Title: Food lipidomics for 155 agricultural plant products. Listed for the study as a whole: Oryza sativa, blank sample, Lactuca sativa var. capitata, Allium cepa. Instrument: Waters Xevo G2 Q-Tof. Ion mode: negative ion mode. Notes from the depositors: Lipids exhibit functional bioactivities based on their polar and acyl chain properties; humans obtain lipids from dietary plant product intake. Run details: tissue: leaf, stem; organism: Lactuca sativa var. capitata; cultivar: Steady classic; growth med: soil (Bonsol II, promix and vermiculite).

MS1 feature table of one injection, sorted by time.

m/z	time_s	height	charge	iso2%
1446.953	459	2.4e2	-	-
770.444	459	1.6e2	-	-
144.880	459	3.8e2	-	-
320.718	459	2.6e2	-	-
763.457	460	1.8e2	-	-
633.621	460	2.0e2	-	-
195.815	460	3.4e2	-	-
756.451	460	3.1e2	-	-
1447.983	460	1.9e2	-	-
791.405	461	6.0e2	-	-
670.434	461	2.6e2	-	-
815.406	461	1.6e2	-	-
694.449	461	6.3e2	-	-
322.719	461	5.6e2	-	-
197.810	461	5.0e2	-	-
195.810	461	3.4e2	-	-
123.059	461	2.7e2	-	-
127.049	461	2.2e2	-	-
769.437	462	1.9e2	-	-
589.549	463	2.5e2	-	-
670.452	463	3.5e2	-	-
758.475	463	3.8e2	-	-
698.485	463	2.2e2	-	-
113.001	463	1.8e2	-	-
951.498	463	1.7e2	-	-
696.484	463	5.6e2	-	-
562.563	463	3.5e2	-	-
791.423	463	3.0e2	-	-
138.023	464	2.2e2	-	-
802.553	464	1.7e2	-	-
691.427	464	4.8e2	-	-
195.810	464	3.5e2	-	-
969.769	464	3.0e2	-	-
1447.969	464	2.0e2	-	-
1141.875	464	1.6e2	-	-
870.624	465	2.2e2	-	-
756.433	465	2.2e2	-	-
134.036	465	2.1e2	-	-
322.718	465	2.5e2	-	-
697.471	465	4.0e2	-	-
662.651	465	2.5e2	-	-
699.497	465	2.2e2	-	-
589.558	465	2.0e2	-	-
694.450	466	4.6e2	-	-
197.808	466	4.3e2	-	-
698.480	466	1.9e2	-	-
106.042	466	3.1e2	-	-
320.718	466	3.1e2	-	-
696.463	467	5.6e2	-	-
938.547	467	5.0e2	1	-
134.039	467	1.9e2	-	-
123.055	467	5.0e2	-	-
691.441	467	2.4e2	-	-
670.456	467	3.6e2	-	-
182.841	467	3.0e2	-	-
1445.939	467	2.3e2	-	-
195.810	467	2.3e2	-	-
146.879	467	1.5e2	-	-
144.881	467	5.1e2	-	-
937.529	467	4.4e2	-	-
734.466	468	1.9e2	-	-
793.447	468	3.0e2	-	-
976.815	469	2.1e2	-	-
536.555	469	3.8e2	-	-
673.482	469	2.8e2	-	-
1022.805	469	1.6e2	-	-
563.565	469	2.5e2	-	-
793.438	470	2.2e2	-	-
112.997	470	2.0e2	-	-
751.625	470	2.7e2	-	-
747.611	470	2.6e2	-	-
694.460	470	6.8e2	-	-
661.652	470	2.8e2	-	-
780.438	470	1.8e2	-	-
536.545	471	4.4e2	-	-
957.769	471	3.1e2	1	-
969.782	471	3.6e2	-	-
791.427	471	2.8e2	-	-
691.429	471	2.6e2	-	-
322.722	471	1.7e2	-	-
959.748	471	1.6e2	-	-
769.444	472	2.5e2	-	-
322.712	472	1.9e2	-	-
970.766	472	2.9e2	-	-
324.713	473	1.8e2	-	-
142.883	473	3.1e2	-	-
491.359	473	2.2e2	-	-
197.810	474	3.6e2	-	-
758.455	474	1.6e2	-	-
656.606	474	5.7e2	-	-
195.812	474	4.5e2	-	-
150.067	474	3.2e2	-	-
791.413	474	2.9e2	-	-
657.629	474	2.4e2	-	-
1118.887	474	2.2e2	-	-
937.530	474	3.8e2	-	-
754.423	474	2.1e2	-	-
813.406	474	1.9e2	-	-
320.718	475	2.4e2	-	-
1003.886	475	2.0e2	-	-
160.844	475	1.9e2	-	-
144.883	475	2.6e2	-	-
137.007	475	1.6e2	-	-
983.780	475	2.6e2	-	-
322.717	475	1.6e2	-	-
673.475	475	3.4e2	-	-
793.438	475	2.1e2	-	-
707.422	475	1.8e2	-	-
1117.889	476	4.2e2	1	-
195.808	476	2.3e2	-	-
137.035	476	1.5e2	-	-
669.458	476	6.8e2	-	-
961.747	476	3.3e2	-	-
984.799	476	2.9e2	-	-
763.465	476	2.0e2	-	-
195.814	477	2.8e2	-	-
754.447	477	2.6e2	-	-
127.050	477	2.0e2	-	-
144.880	477	3.9e2	-	-
322.724	477	3.4e2	-	-
106.043	477	2.0e2	-	-
758.456	477	1.6e2	-	-
961.772	477	5.8e2	-	-
989.777	477	2.7e2	-	-
106.038	478	3.3e2	-	-
148.047	478	2.3e2	-	-
673.475	478	4.0e2	-	-
983.774	478	2.1e2	-	-
320.718	478	3.1e2	-	-
195.810	478	3.0e2	-	-
697.474	479	5.2e2	-	-
937.534	479	2.9e2	-	-
962.772	479	4.0e2	-	-
963.762	479	2.8e2	-	-
939.547	479	2.6e2	-	-
127.053	479	2.1e2	-	-
144.883	480	3.0e2	-	-
748.609	480	2.4e2	-	-
699.490	480	1.9e2	-	-
197.809	480	3.3e2	-	-
698.481	480	1.7e2	-	-
322.715	481	3.7e2	-	-
734.463	481	3.5e2	-	-
758.472	481	4.1e2	-	-
116.019	481	1.7e2	-	-
694.455	481	5.7e2	-	-
195.813	482	2.7e2	-	-
670.439	482	2.3e2	-	-
137.010	482	2.2e2	-	-
770.442	482	2.1e2	-	-
109.044	482	4.8e2	-	-
711.637	482	2.6e2	-	-
793.442	482	2.2e2	-	-
320.713	483	1.9e2	-	-
939.527	483	2.0e2	-	-
758.456	483	1.7e2	-	-
124.051	483	2.2e2	-	-
984.809	483	1.9e2	-	-
769.435	483	1.9e2	-	-
110.038	484	1.8e2	-	-
142.880	484	1.5e2	-	-
148.047	484	3.0e2	-	-
697.486	484	4.0e2	-	-
938.551	484	3.3e2	-	-
199.806	484	3.8e2	-	-
749.620	485	2.5e2	-	-
485.291	485	2.0e2	-	-
815.417	485	1.9e2	-	-
870.638	485	1.7e2	-	-
673.480	486	4.7e2	-	-
670.454	486	3.2e2	-	-
791.428	486	2.6e2	-	-
110.032	486	2.4e2	-	-
939.525	486	1.6e2	-	-
142.878	487	2.3e2	-	-
767.410	487	2.1e2	-	-
106.041	487	3.4e2	-	-
125.037	487	1.9e2	-	-
769.422	487	1.6e2	-	-
197.813	488	3.4e2	-	-
951.505	488	2.6e2	-	-
673.490	488	2.0e2	-	-
1132.882	489	1.9e2	-	-
937.534	489	5.0e2	-	-
157.932	489	1.5e2	-	-
144.882	490	3.2e2	-	-
673.477	490	2.6e2	-	-
195.815	490	2.4e2	-	-
201.953	490	1.9e2	-	-
769.439	490	4.4e2	1	-
1003.846	490	1.8e2	-	-
802.568	490	1.6e2	-	-
322.712	491	2.0e2	-	-
134.039	491	2.0e2	-	-
1050.859	491	1.7e2	-	-
136.053	492	2.2e2	-	-
937.539	492	5.0e2	-	-
670.456	492	3.7e2	-	-
195.816	492	2.6e2	-	-
139.007	492	1.8e2	-	-
